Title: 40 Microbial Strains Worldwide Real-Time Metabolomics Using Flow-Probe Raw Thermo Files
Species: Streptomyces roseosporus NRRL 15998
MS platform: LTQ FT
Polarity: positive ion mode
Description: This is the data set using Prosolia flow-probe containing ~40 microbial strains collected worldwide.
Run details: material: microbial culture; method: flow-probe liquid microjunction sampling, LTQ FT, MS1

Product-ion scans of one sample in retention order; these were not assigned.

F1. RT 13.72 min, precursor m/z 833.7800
{"ms2": [[366.269, 14], [512.545, 3], [514.375, 17], [515.506, 9], [530.353, 87], [531.377, 24], [572.595, 10], [661.490, 100], [662.436, 39], [711.406, 9], [726.455, 3], [740.462, 70], [741.529, 25], [773.407, 8], [788.601, 21], [793.273, 4], [799.222, 8], [802.818, 3], [803.406, 7], [808.818, 4], [814.386, 30], [820.091, 5]]}

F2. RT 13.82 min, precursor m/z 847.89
{"ms2": [[432.182, 4], [472.182, 3], [528.313, 16], [544.405, 65], [545.385, 28], [546.454, 10], [587.455, 3], [670.455, 3], [675.423, 100], [676.450, 29], [677.458, 13], [740.400, 17], [754.479, 54], [755.523, 35], [756.091, 3], [761.364, 4], [776.364, 3], [787.409, 10], [795.727, 3], [799.364, 16], [800.683, 7], [801.497, 6], [802.591, 6], [810.137, 6], [811.492, 7], [812.316, 6], [817.273, 6], [818.030, 16], [819.411, 9], [828.490, 51], [829.558, 63], [830.558, 45], [831.863, 11], [834.000, 3], [837.201, 19], [838.091, 4]]}

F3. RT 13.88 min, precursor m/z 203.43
{"ms2": [[104.915, 12], [118.927, 7], [120.912, 7], [129.050, 2], [133.038, 8], [143.086, 25], [145.017, 17], [146.947, 100], [148.059, 12], [157.006, 19], [159.005, 3], [160.957, 62], [162.058, 6], [175.085, 24], [176.226, 2], [185.031, 74], [186.016, 19]]}

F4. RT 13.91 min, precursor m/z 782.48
{"ms2": [[479.273, 4], [482.273, 4], [493.408, 9], [606.421, 100], [607.472, 26], [609.182, 3], [610.291, 36], [623.364, 3], [624.403, 60], [637.586, 8], [663.430, 21], [679.455, 4], [682.176, 12], [715.866, 8], [718.364, 3], [719.279, 23], [724.955, 7], [725.727, 4], [726.273, 4], [727.091, 4], [734.909, 6], [735.818, 3], [737.951, 7], [738.502, 8], [739.091, 4], [745.037, 10], [747.407, 8], [752.091, 4], [763.449, 15], [764.574, 26], [765.337, 54], [767.091, 5]]}

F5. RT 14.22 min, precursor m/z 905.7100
{"ms2": [[733.139, 6], [753.052, 5], [761.416, 7], [810.670, 15], [838.271, 88], [852.091, 3], [864.043, 8], [869.000, 3], [873.322, 6], [877.904, 100], [880.909, 3], [884.906, 13], [887.504, 5], [889.090, 13], [889.767, 4], [892.347, 12]]}

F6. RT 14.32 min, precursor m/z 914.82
{"ms2": [[792.598, 15], [822.091, 6], [835.545, 5], [841.545, 5], [850.364, 7], [863.000, 6], [877.586, 13], [894.585, 15], [897.317, 100], [899.588, 15]]}

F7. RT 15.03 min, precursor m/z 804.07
{"ms2": [[536.818, 3], [709.230, 6], [725.423, 7], [744.137, 9], [765.326, 15], [774.503, 11], [776.081, 25], [777.373, 39], [778.136, 6], [779.129, 100], [780.455, 3], [782.191, 57], [782.766, 9], [787.000, 2]]}

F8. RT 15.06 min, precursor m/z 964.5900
{"ms2": [[632.450, 5], [663.002, 4], [842.583, 3], [846.579, 3], [879.279, 5], [896.053, 3], [900.944, 3], [904.869, 2], [911.993, 4], [917.694, 4], [926.071, 7], [931.693, 8], [934.876, 64], [935.726, 5], [938.177, 100], [938.751, 88], [939.776, 3], [941.859, 5], [949.073, 3], [950.855, 3]]}

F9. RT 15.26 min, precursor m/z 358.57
{"ms2": [[268.091, 4], [269.078, 31], [269.988, 31], [271.182, 3], [285.865, 7], [287.019, 32], [288.182, 4], [340.413, 100], [341.360, 27]]}

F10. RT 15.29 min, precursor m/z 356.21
{"ms2": [[266.970, 100], [268.016, 22], [268.938, 23], [284.857, 94], [285.919, 26], [286.941, 13], [339.046, 6]]}
